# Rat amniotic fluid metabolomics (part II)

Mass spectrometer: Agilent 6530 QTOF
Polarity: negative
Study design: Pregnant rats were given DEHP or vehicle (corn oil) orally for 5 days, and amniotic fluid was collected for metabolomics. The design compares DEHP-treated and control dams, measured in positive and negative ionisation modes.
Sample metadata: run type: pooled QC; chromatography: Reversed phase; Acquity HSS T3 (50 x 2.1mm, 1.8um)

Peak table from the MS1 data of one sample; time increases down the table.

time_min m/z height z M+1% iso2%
25.80 232.914 1.2e3 - - -
25.83 285.879 1.2e3 - - -
25.83 832.622 1.2e3 - - -
25.84 231.869 1.1e3 - - -
25.85 201.882 2.0e3 - - -
25.85 249.844 1.9e3 - - -
25.85 414.887 9.4e2 - - -
25.87 189.918 1.2e3 - - -
25.87 858.621 1.1e3 - - -
25.87 270.847 9.9e2 - - -
25.88 268.854 1.1e3 - - -
25.88 278.886 1.1e3 - - -
25.89 300.901 9.3e2 - - -
25.91 677.489 9.6e2 1 41 42
25.93 828.657 2.4e3 1 61 -
25.93 270.851 9.7e2 - - -
25.94 818.630 3.1e3 1 47 52
25.94 298.862 9.7e2 - - -
25.94 192.830 9.2e2 - - -
25.95 914.602 4.1e3 1 69 30
25.95 173.927 3.0e3 - - -
25.97 695.503 1.1e3 1 66 -
25.98 858.534 1.3e3 - - -
26.00 199.851 2.1e3 - - -
26.00 201.884 2.1e3 - - -
26.00 246.889 1.1e3 - - -
26.01 724.521 1.8e3 1 55 -
26.01 115.954 9.6e2 - - -
26.01 162.932 9.4e2 - - -
26.02 628.547 1.3e3 1 30 41
26.05 270.846 1.2e3 - - -
26.06 155.866 1.4e3 - - -
26.06 192.927 1.3e3 - - -
26.06 508.874 1.0e3 - - -
26.07 844.645 3.9e3 1 56 49
26.07 854.671 2.9e3 1 64 24
26.07 201.879 2.3e3 - - -
26.08 728.560 2.0e3 1 53 -
26.08 289.830 1.0e3 - - -
26.10 778.575 3.1e3 1 51 18
26.11 278.889 1.0e3 - - -
26.12 260.901 1.4e3 - - -
26.12 270.849 1.0e3 - - -
26.13 232.914 1.3e3 - - -
26.14 857.672 1.7e3 - - -
26.14 287.835 1.5e3 - - -
26.14 137.894 1.1e3 - - -
26.14 184.857 9.8e2 - - -
26.14 184.902 9.5e2 - - -
26.14 225.800 9.4e2 - - -
26.15 245.892 1.4e3 - - -
26.15 285.876 1.2e3 - - -
26.15 251.842 1.0e3 - - -
26.16 173.928 3.1e3 - - -
26.16 278.900 1.1e3 - - -
26.16 858.674 9.5e2 1 57 -
26.19 888.569 1.6e3 - - -
26.19 195.812 1.0e3 - - -
26.20 883.535 2.5e3 - - -
26.20 268.853 1.2e3 - - -
26.20 219.836 1.2e3 - - -
26.20 189.912 9.7e2 - - -
26.20 158.891 9.7e2 - - -
26.21 231.870 1.6e3 - - -
26.21 174.877 9.5e2 - - -
26.21 508.874 9.2e2 - - -
26.26 298.859 9.1e2 - - -
26.26 260.899 1.6e3 - - -
26.26 158.894 9.9e2 - - -
26.27 259.872 1.9e3 - - -
26.29 860.548 9.5e2 - - -
26.29 291.787 9.3e2 - - -
26.30 184.908 1.1e3 - - -
26.31 169.836 9.2e2 - - -
26.31 285.878 1.5e3 - - -
26.33 260.901 1.5e3 - - -
26.33 197.809 1.4e3 - - -
26.33 246.889 1.1e3 - - -
26.33 125.873 9.5e2 - - -
26.34 209.834 1.3e3 - - -
26.35 899.648 2.7e3 1 59 -
26.35 195.849 9.9e2 - - -
26.36 201.886 2.6e3 - - -
26.36 195.813 1.5e3 - - -
26.36 917.608 1.4e3 1 65 -
26.36 967.634 1.4e3 1 56 -
26.36 889.612 1.1e3 1 51 -
26.36 184.903 9.2e2 - - -
26.36 339.200 3.7e3 - - -
26.36 821.632 2.6e3 1 54 46
26.36 961.616 1.2e3 1 65 34
26.37 219.836 9.2e2 - - -
26.38 232.915 1.2e3 - - -
26.40 189.917 1.1e3 - - -
26.40 269.840 1.0e3 - - -
26.40 270.848 9.6e2 - - -
26.41 328.891 1.1e3 - - -
26.41 215.873 1.0e3 - - -
26.42 310.929 1.3e3 - - -
26.43 304.912 1.8e3 - - -
